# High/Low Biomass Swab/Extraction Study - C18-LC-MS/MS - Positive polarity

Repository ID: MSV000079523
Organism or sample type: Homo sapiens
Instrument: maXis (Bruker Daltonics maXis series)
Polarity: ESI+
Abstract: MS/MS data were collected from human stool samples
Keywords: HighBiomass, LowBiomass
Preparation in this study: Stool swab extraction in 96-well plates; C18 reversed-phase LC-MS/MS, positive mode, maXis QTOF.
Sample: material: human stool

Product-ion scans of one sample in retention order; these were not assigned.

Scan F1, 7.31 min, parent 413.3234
# Peak m/z	Relative
123.1152	107
125.1009	91
133.0968	95
141.1278	103
147.0798	103
229.1604	91
281.2441	116
301.1324	89
348.3065	114
375.2341	89
393.3838	91
397.3348	97
411.3658	186
413.3251	1000

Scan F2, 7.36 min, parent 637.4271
# Peak m/z	Relative
127.1530	54
133.0866	50
177.1700	48
215.1480	52
261.1521	56
267.0574	48
283.1347	48
308.2295	50
325.1995	124
355.2614	48
634.4611	109
635.4128	213
635.4595	84
637.4279	1000

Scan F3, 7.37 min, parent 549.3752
# Peak m/z	Relative
115.0752	43
164.1035	38
255.1560	36
294.8279	33
309.2912	40
337.1030	63
397.2498	34
421.2177	44
543.3868	35
543.8640	58
546.3520	34
546.3967	137
547.3625	54
549.3759	1000

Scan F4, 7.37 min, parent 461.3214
# Peak m/z	Relative
161.1295	54
175.1424	52
207.1034	56
232.9622	52
261.1027	54
265.0206	53
275.2844	55
415.3625	59
425.3327	82
443.3483	166
448.2132	55
459.3080	95
459.3603	121
461.3246	1000

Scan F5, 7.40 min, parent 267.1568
# Peak m/z	Relative
98.9865	192
123.0833	154
136.0746	151
172.0977	217
186.1088	271
208.0934	182
212.1409	154
212.2249	214
227.1215	138
228.2315	226
249.1375	160
249.1474	135
249.1573	160
267.1556	1000

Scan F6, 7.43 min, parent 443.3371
# Peak m/z	Relative
109.0991	350
162.1433	276
172.0940	229
175.1591	259
191.1817	219
324.2729	229
372.3361	236
401.2187	246
409.3387	246
426.3468	522
427.3150	417
441.3145	1000
441.3697	344
443.3335	916

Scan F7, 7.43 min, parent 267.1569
# Peak m/z	Relative
85.1023	236
125.1010	136
130.0638	227
135.0861	289
172.1019	227
186.1153	380
198.0937	161
203.1371	169
207.1894	203
211.1113	198
228.1144	194
250.1576	165
250.1936	211
267.1562	1000

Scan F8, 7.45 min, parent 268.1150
# Peak m/z	Relative
95.0853	383
139.1156	326
172.0904	371
173.0943	331
186.1128	720
186.1409	343
190.1138	400
208.0889	308
221.1151	303
221.1565	377
227.1454	371
249.1505	337
250.1840	331
268.1170	1000

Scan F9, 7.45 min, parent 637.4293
# Peak m/z	Relative
87.0446	192
95.0872	195
175.1331	315
265.1599	184
273.1839	198
325.1964	370
325.2258	192
337.1026	396
338.1060	324
391.1944	198
619.5577	245
634.4474	210
635.4070	254
637.4276	1000

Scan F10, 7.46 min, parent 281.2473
# Peak m/z	Relative
95.0879	469
109.1054	438
111.0840	525
111.1155	932
137.1324	771
143.1092	444
149.1341	710
185.1590	562
221.2275	414
224.0754	432
245.2228	815
263.2353	1000
264.2416	426
281.2511	611

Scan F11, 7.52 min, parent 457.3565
# Peak m/z	Relative
149.0685	156
149.0928	223
165.0957	171
166.0833	158
205.1624	169
257.1895	158
271.1577	169
356.2923	147
421.3438	446
422.3560	325
437.3444	329
439.3518	526
455.3544	636
457.3504	1000

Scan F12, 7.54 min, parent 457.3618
# Peak m/z	Relative
125.1365	377
189.1644	382
191.1867	599
216.1967	319
239.1078	362
319.2747	358
404.3440	406
421.3453	1000
422.3512	459
437.3554	420
438.3560	338
439.3511	541
441.3287	353
455.3475	976

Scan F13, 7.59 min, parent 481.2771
# Peak m/z	Relative
93.0701	105
111.1123	120
117.9177	109
169.1031	109
178.1579	114
183.0398	132
245.1592	110
285.1992	147
311.6666	109
331.3317	112
392.1548	110
443.3492	114
461.3704	128
481.2772	1000

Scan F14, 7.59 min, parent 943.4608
# Peak m/z	Relative
233.1719	76
242.0406	57
247.2400	65
259.0346	89
315.0962	84
436.7589	54
499.2417	52
527.2335	90
546.2579	52
601.3098	1000
602.3209	213
603.3075	126
939.6555	63
941.6083	70

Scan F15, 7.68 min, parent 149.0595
# Peak m/z	Relative
88.0734	221
103.0528	128
105.0362	149
107.0590	89
116.9804	85
126.8930	164
126.9714	185
149.0628	1000

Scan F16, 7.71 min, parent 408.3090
# Peak m/z	Relative
81.0190	448
95.0311	390
109.1040	487
111.1176	383
113.0593	416
136.0746	390
173.1311	617
178.1215	455
195.0970	435
221.1730	864
222.1543	403
250.1770	1000
266.1787	422
347.3095	461

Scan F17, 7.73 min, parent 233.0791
# Peak m/z	Relative
87.0408	48
93.0721	44
122.0993	80
131.0520	31
149.0978	46
163.0992	42
172.0961	205
173.0997	46
174.1108	68
190.1413	52
233.0795	1000

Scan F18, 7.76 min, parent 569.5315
# Peak m/z	Relative
99.0616	143
109.1011	211
191.1486	96
313.2852	85
317.2469	90
359.3875	86
397.2736	100
423.2813	79
457.3172	90
469.3511	82
551.5281	104
553.4340	102
567.4141	117
569.5306	1000

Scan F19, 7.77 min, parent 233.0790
# Peak m/z	Relative
87.0443	117
97.0672	65
97.0810	24
121.0624	30
150.1045	62
154.0618	77
168.0700	101
172.0984	211
173.1065	157
187.1131	48
205.1284	52
233.0801	1000

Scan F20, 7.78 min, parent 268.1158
# Peak m/z	Relative
87.0458	248
99.1151	191
101.0644	210
121.0996	225
172.0972	530
173.1049	214
183.0936	218
186.1161	714
187.1146	229
208.0976	206
213.0744	153
229.2268	145
249.1444	153
268.1173	1000

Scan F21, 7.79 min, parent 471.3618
# Peak m/z	Relative
121.1063	99
159.1112	81
163.0739	81
197.1380	80
217.1980	79
241.1107	79
255.2095	141
261.1129	136
425.3400	95
437.3454	86
453.3322	218
454.3407	108
469.3638	112
471.3647	1000

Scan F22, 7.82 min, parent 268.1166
# Peak m/z	Relative
83.0889	313
101.0614	270
109.0722	248
129.0592	335
136.9994	261
137.1367	617
172.0970	852
186.1159	1000
187.1215	261
192.0683	248
250.1443	230
251.1351	226
252.2391	261
268.1161	448

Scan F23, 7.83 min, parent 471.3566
# Peak m/z	Relative
109.1013	326
123.0835	218
199.1055	228
231.2091	398
233.1527	228
254.1562	228
341.1975	211
342.1567	241
393.3019	214
423.3374	265
439.3478	214
453.3320	282
469.3246	333
471.3599	1000

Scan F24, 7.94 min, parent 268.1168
# Peak m/z	Relative
101.0604	223
149.0953	231
172.0937	388
173.0960	208
175.0276	219
180.1169	196
186.1125	335
203.1456	242
209.0077	200
229.2237	215
248.2852	238
249.1508	346
266.2619	208
268.1159	1000

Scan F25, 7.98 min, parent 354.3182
# Peak m/z	Relative
99.0659	391
111.1185	373
113.0783	640
129.0747	435
130.0773	478
141.1122	379
170.1434	385
177.1090	385
207.1436	491
313.2921	559
331.3013	640
332.3096	503
335.3208	379
354.3187	1000

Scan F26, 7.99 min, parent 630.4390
# Peak m/z	Relative
99.0780	554
115.0754	1000
117.0920	686
137.1062	977
157.1034	697
175.1327	657
186.1247	731
195.1469	611
214.1324	583
233.1736	457
243.1510	668
244.1636	697
389.2426	708
563.3719	657

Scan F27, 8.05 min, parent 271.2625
# Peak m/z	Relative
99.0774	287
109.0989	339
117.0878	276
121.1038	356
131.1064	287
155.0700	270
163.0888	281
211.2092	270
212.1175	270
227.0254	281
228.0961	385
229.2205	374
238.1617	391
271.2603	1000

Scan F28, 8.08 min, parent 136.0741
# Peak m/z	Relative
135.0629	949
135.0900	419
136.0750	1000
136.1418	74

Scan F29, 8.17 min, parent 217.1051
# Peak m/z	Relative
101.0604	262
107.0241	235
121.0624	389
133.0648	148
151.9909	295
158.0780	174
161.0666	638
171.1772	275
175.1197	429
188.1071	376
206.8405	34
217.1066	1000

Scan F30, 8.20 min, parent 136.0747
# Peak m/z	Relative
109.0801	439
119.0518	223
123.9607	331
136.0769	1000

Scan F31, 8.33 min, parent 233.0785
# Peak m/z	Relative
87.0448	70
95.0892	73
96.1351	62
148.0919	63
153.0196	68
158.9866	65
171.9688	60
172.0968	273
173.0941	77
180.1169	63
184.8923	57
189.1009	62
212.0830	89
233.0787	1000

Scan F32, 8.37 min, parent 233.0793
# Peak m/z	Relative
87.0457	82
88.0474	37
130.0869	38
149.1100	37
158.0856	42
161.0844	37
172.0973	195
173.1027	44
174.0716	39
190.9126	41
191.8560	46
203.2364	37
207.1867	37
233.0802	1000

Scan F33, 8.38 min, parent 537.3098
# Peak m/z	Relative
97.0418	102
98.0571	73
121.0975	70
135.0746	92
143.1096	84
243.1463	76
333.2020	123
409.2474	76
425.8177	70
433.1601	71
482.5372	69
535.3396	92
535.3837	111
537.3113	1000

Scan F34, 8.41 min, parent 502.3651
# Peak m/z	Relative
134.0829	283
190.0860	283
233.1539	258
254.0990	258
261.1203	359
329.2363	278
337.2535	369
361.1996	268
377.3868	258
383.2025	389
461.3300	642
479.3531	1000
480.3557	348
502.3719	722

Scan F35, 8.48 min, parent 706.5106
# Peak m/z	Relative
108.0833	388
115.0757	364
117.0918	646
166.1334	293
175.1322	1000
233.1745	750
291.2161	503
349.2606	326
365.1378	742
367.2682	293
702.4678	267
702.9565	310
703.4520	551
706.5139	274

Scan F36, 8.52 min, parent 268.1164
# Peak m/z	Relative
81.0721	168
87.0451	246
96.0864	148
97.1065	190
101.0595	148
172.0955	721
173.1017	151
177.1012	193
186.1128	701
187.1157	154
194.0829	182
200.1264	154
249.1484	360
268.1175	1000

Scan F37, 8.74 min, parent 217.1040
# Peak m/z	Relative
108.9601	135
111.0851	201
137.0505	197
157.0723	125
157.8032	194
158.0831	550
172.0942	156
174.1057	118
175.0619	187
182.8759	17
198.1050	218
199.0997	159
217.1035	1000

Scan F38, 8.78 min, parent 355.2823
# Peak m/z	Relative
125.0677	144
137.1296	180
172.0966	144
284.1192	144
320.2561	139
336.3595	122
337.2826	119
338.3387	125
350.1201	208
353.0614	130
353.2311	147
353.2615	147
353.3540	302
355.2839	1000

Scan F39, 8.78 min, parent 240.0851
# Peak m/z	Relative
87.0447	331
105.0342	362
142.1573	319
156.9925	350
158.0822	699
172.0969	1000
173.0997	411
181.0976	282
181.1324	288
186.2180	411
198.2281	313
199.0968	399
223.1184	319
240.0857	552

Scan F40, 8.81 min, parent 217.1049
# Peak m/z	Relative
80.9468	79
137.9176	11
151.9395	100
152.1160	79
158.0830	138
173.1075	138
175.1171	72
182.0781	95
199.1417	161
215.0204	104
217.1065	1000

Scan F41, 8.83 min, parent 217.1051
# Peak m/z	Relative
82.9445	124
90.9760	163
101.0564	156
145.0782	218
158.0729	234
159.0919	134
161.0817	156
175.0970	199
184.0957	153
188.1152	147
198.0937	277
200.1163	150
201.0794	150
217.1081	1000

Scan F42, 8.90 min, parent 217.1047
# Peak m/z	Relative
82.0525	77
90.9760	169
93.0817	189
112.0826	179
134.0575	113
136.0862	146
158.0780	54
172.1014	146
174.1423	69
176.1104	107
187.1131	125
198.1105	41
217.1035	1000

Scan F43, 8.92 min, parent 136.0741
# Peak m/z	Relative
108.0881	840
118.9586	786
119.0236	804
136.0771	1000

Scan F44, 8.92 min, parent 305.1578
# Peak m/z	Relative
129.0975	77
160.0842	117
172.0968	110
195.0305	103
220.1705	104
221.0032	81
249.0756	101
259.0063	90
259.1888	75
261.2028	81
262.1161	86
277.3008	88
289.2665	92
305.1579	1000

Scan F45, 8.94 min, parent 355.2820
# Peak m/z	Relative
97.1065	122
121.1019	109
133.0855	164
152.0106	133
160.9633	92
172.0993	90
273.0659	94
284.2935	98
313.1497	122
337.2644	101
338.3372	125
353.0876	114
353.3534	285
355.2802	1000

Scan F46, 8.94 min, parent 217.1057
# Peak m/z	Relative
80.9495	109
90.9818	206
91.9801	109
99.0775	123
135.0931	142
145.0712	167
158.0805	159
162.1029	164
176.0893	125
176.1078	148
176.1315	142
181.0922	92
196.0340	109
217.1058	1000

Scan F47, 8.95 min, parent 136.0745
# Peak m/z	Relative
119.0570	1000

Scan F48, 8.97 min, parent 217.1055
# Peak m/z	Relative
90.9774	165
101.0563	131
131.0724	156
136.0792	108
151.9418	97
158.0832	159
163.0864	119
173.0990	125
176.0390	114
189.1638	139
200.1191	114
205.0486	168
205.1425	148
217.1065	1000

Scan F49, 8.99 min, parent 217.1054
# Peak m/z	Relative
82.9464	189
87.0428	160
101.0604	204
117.1073	127
136.1767	160
153.1304	156
158.0825	135
162.1155	189
165.0831	109
168.0365	127
172.0941	149
175.1197	175
187.0805	146
217.1054	1000

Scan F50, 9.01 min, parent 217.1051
# Peak m/z	Relative
114.0933	127
133.0671	61
158.0791	144
171.0940	155
175.0882	141
175.1224	100
176.1188	122
200.0855	130
200.1192	127
200.9047	111
204.1017	53
217.1048	1000

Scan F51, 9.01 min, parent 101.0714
# Peak m/z	Relative
100.0735	271
100.2446	257
101.0705	1000
101.1084	389
101.1497	139
101.3004	181
101.5086	271

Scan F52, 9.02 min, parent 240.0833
# Peak m/z	Relative
83.0805	417
87.0449	301
105.0375	386
112.0784	380
117.0901	313
130.1545	301
163.0752	350
171.1460	331
172.0956	933
173.0945	282
195.0887	374
201.1133	331
224.1250	362
240.0847	1000

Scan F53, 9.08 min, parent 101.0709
# Peak m/z	Relative
100.0854	183
101.0707	1000

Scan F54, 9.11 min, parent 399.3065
# Peak m/z	Relative
141.0216	106
150.0265	100
169.1697	100
190.9124	112
202.1012	110
234.1504	110
239.1479	94
259.1180	98
294.2821	118
339.3595	118
354.8341	100
363.2122	104
397.3887	116
399.3060	1000

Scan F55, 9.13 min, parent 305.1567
# Peak m/z	Relative
150.0680	93
164.9861	100
165.9221	129
169.0457	124
179.1790	119
190.1112	135
212.2395	138
247.1119	150
263.1470	103
266.1517	122
275.1660	122
289.1074	98
303.1370	119
305.1576	1000

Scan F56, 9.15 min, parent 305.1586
# Peak m/z	Relative
82.9446	110
145.0928	148
161.0718	134
163.1094	110
163.9102	118
201.1557	189
207.1238	126
215.0001	134
219.1479	121
238.1776	134
246.1753	197
259.1599	118
303.1684	126
305.1572	1000

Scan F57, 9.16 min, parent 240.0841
# Peak m/z	Relative
79.9536	199
85.1042	330
86.0570	233
88.0493	244
134.0898	403
158.0806	284
163.0784	528
172.0983	1000
186.2087	284
190.0866	210
195.0999	267
195.1332	324
200.1953	250
240.0831	494

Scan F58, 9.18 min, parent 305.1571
# Peak m/z	Relative
80.9487	138
82.9464	135
91.0519	141
176.1104	135
181.1324	118
221.1420	228
223.7514	127
232.0834	121
265.1375	156
284.9040	127
289.2697	184
303.0991	121
303.1393	121
305.1615	1000

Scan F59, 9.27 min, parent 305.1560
# Peak m/z	Relative
94.9282	133
118.9713	110
176.1181	135
192.1863	108
210.1473	144
238.0759	155
238.1035	113
238.9448	122
239.0862	149
276.1294	113
281.9046	108
303.1440	210
303.1817	166
305.1585	1000

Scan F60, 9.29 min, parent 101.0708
# Peak m/z	Relative
100.0734	164
101.0719	1000
101.1063	261
101.5005	144

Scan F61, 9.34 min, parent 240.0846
# Peak m/z	Relative
82.9427	377
88.0491	346
105.0361	300
133.0863	523
158.0812	385
163.0691	969
166.9864	369
172.0956	1000
173.0997	454
180.1327	285
198.1131	500
200.1077	308
203.0717	315
240.0854	923

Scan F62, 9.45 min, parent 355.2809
# Peak m/z	Relative
111.1165	89
124.0912	104
184.8870	109
206.2004	107
217.0777	95
243.1337	113
257.8619	85
287.1499	100
297.1369	115
310.3119	89
315.2041	96
320.2648	98
353.3526	236
355.2815	1000

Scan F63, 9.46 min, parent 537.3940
# Peak m/z	Relative
111.0955	101
167.0379	99
184.8932	74
261.1082	129
279.1942	79
301.1499	96
334.3241	79
337.1020	105
354.8118	87
360.7573	87
365.1432	88
380.8900	99
530.3578	102
537.3939	1000

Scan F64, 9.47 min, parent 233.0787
# Peak m/z	Relative
124.0958	56
135.0285	48
149.0834	51
158.0831	36
172.0961	139
172.1699	33
175.0883	54
184.8926	34
185.8969	56
190.9072	49
192.0903	55
193.0835	37
212.7933	38
233.0797	1000

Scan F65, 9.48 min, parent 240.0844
# Peak m/z	Relative
105.0347	277
112.0743	313
117.1032	410
124.0493	253
158.0817	332
161.1248	277
172.1000	567
172.1282	323
173.0988	327
184.1013	249
186.2157	272
195.1278	203
226.1311	217
240.0837	1000

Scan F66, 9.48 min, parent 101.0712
# Peak m/z	Relative
100.0199	181
101.0700	1000

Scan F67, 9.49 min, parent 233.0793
# Peak m/z	Relative
87.0429	100
109.0806	53
133.0857	73
172.1004	84
173.1000	153
176.0816	59
179.2271	52
185.8914	69
186.1384	49
190.1060	61
190.9034	53
207.1440	49
228.9353	75
233.0805	1000

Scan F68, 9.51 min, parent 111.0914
# Peak m/z	Relative
109.0453	91
111.0920	1000

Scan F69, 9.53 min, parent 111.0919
# Peak m/z	Relative
110.0696	355
111.0655	117
111.0919	1000
111.1480	55

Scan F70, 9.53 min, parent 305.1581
# Peak m/z	Relative
86.0588	89
90.9742	81
99.0816	86
106.0658	103
138.9095	95
143.1048	96
203.0863	83
205.0489	81
232.8595	81
240.7744	96
289.2767	86
303.1351	83
303.1749	86
305.1599	1000

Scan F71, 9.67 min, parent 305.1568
# Peak m/z	Relative
173.8329	152
184.8789	104
194.1595	64
207.0836	22
218.1571	139
233.9011	93
249.1381	128
262.1449	84
283.0578	46
287.0692	99
287.1197	97
303.1302	95
303.1960	97
305.1579	1000

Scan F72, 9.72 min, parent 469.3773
# Peak m/z	Relative
172.0965	172
177.1090	152
216.9282	152
229.1243	147
273.1379	149
287.2104	149
288.1816	198
297.1470	175
301.2049	170
337.1112	204
464.3123	167
467.2539	147
467.3647	210
469.3767	1000

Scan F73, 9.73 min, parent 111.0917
# Peak m/z	Relative
97.9546	108
111.0926	1000

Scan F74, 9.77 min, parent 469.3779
# Peak m/z	Relative
153.0666	136
174.0192	109
180.9884	111
190.9017	132
227.0080	138
254.0981	117
262.8571	111
285.1895	109
287.1751	199
325.2012	113
423.2454	115
466.4835	121
467.4159	115
469.3770	1000

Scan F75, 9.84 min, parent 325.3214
# Peak m/z	Relative
90.9775	413
158.9659	367
167.0894	154
180.9585	224
181.0682	220
185.0033	170
189.0136	143
191.0499	197
252.1473	205
255.0951	178
277.1749	143
323.1463	147
323.1973	182
325.3199	1000

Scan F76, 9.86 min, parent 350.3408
# Peak m/z	Relative
149.1416	136
151.0977	115
191.1353	113
196.1066	113
209.1057	113
216.8759	127
239.1236	115
255.1302	144
266.3141	111
293.2840	127
320.0766	120
334.8591	162
348.1922	127
350.3402	1000

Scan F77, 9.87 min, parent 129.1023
# Peak m/z	Relative
128.0897	134
129.0388	146
129.0727	106
129.1029	1000
129.1359	22

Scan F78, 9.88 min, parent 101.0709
# Peak m/z	Relative
101.0324	194
101.0719	1000
101.1061	164

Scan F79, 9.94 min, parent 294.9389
# Peak m/z	Relative
90.9771	734
135.0742	100
135.1158	113
143.1209	122
152.0396	153
158.9643	574
226.9512	1000
227.9604	102
229.1059	120
233.1016	120
234.0831	131
234.9416	122
235.0788	126
255.0976	131

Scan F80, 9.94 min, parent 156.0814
# Peak m/z	Relative
95.9634	8
101.0682	90
109.0802	89
114.0909	84
132.0802	8
156.0806	1000

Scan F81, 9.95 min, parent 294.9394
# Peak m/z	Relative
133.0830	763
158.9671	505
159.9632	485
175.0906	578
184.0982	547
186.1026	464
212.0828	485
223.1032	547
225.1451	671
226.9547	1000
235.1126	474
255.1360	578
277.1115	567
293.1880	536

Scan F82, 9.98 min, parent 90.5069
# Peak m/z	Relative
78.9993	141
79.0178	299
79.9977	122
87.0042	558
88.0025	762
88.0233	1000
89.0028	139

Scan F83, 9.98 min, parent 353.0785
# Peak m/z	Relative
111.0097	358
111.1249	344
112.9473	311
168.1396	285
222.9937	450
248.8997	318
252.0873	490
259.8773	371
268.9159	503
288.8852	490
305.2107	338
331.2378	384
334.8734	377
353.0769	1000

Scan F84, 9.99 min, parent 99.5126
# Peak m/z	Relative
77.9981	128
78.9983	101
79.0170	91
79.9965	51
87.0048	381
88.0041	518
88.0220	172
89.0017	265
96.0095	227
97.0097	1000
98.0069	402

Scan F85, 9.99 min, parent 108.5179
# Peak m/z	Relative
74.9378	122
82.0110	103
86.0056	141
87.0028	1000
90.9494	94
92.8975	111
95.0123	128
96.0088	591
97.0064	115
98.0138	591
100.0753	147
100.9544	115
105.0157	117
106.0123	115

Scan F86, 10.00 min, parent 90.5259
# Peak m/z	Relative
77.9975	42
79.0182	475
79.9958	56
87.0048	291
88.0030	221
88.0232	1000
89.0023	45
89.0207	36

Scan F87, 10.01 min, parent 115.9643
# Peak m/z	Relative
74.9360	368
83.9944	309
97.9565	235
97.9703	632
97.9959	331
98.9601	368
98.9824	132
99.0833	302
104.0015	412
104.0339	566
110.9760	427
111.9710	448
113.9620	360
115.9654	1000
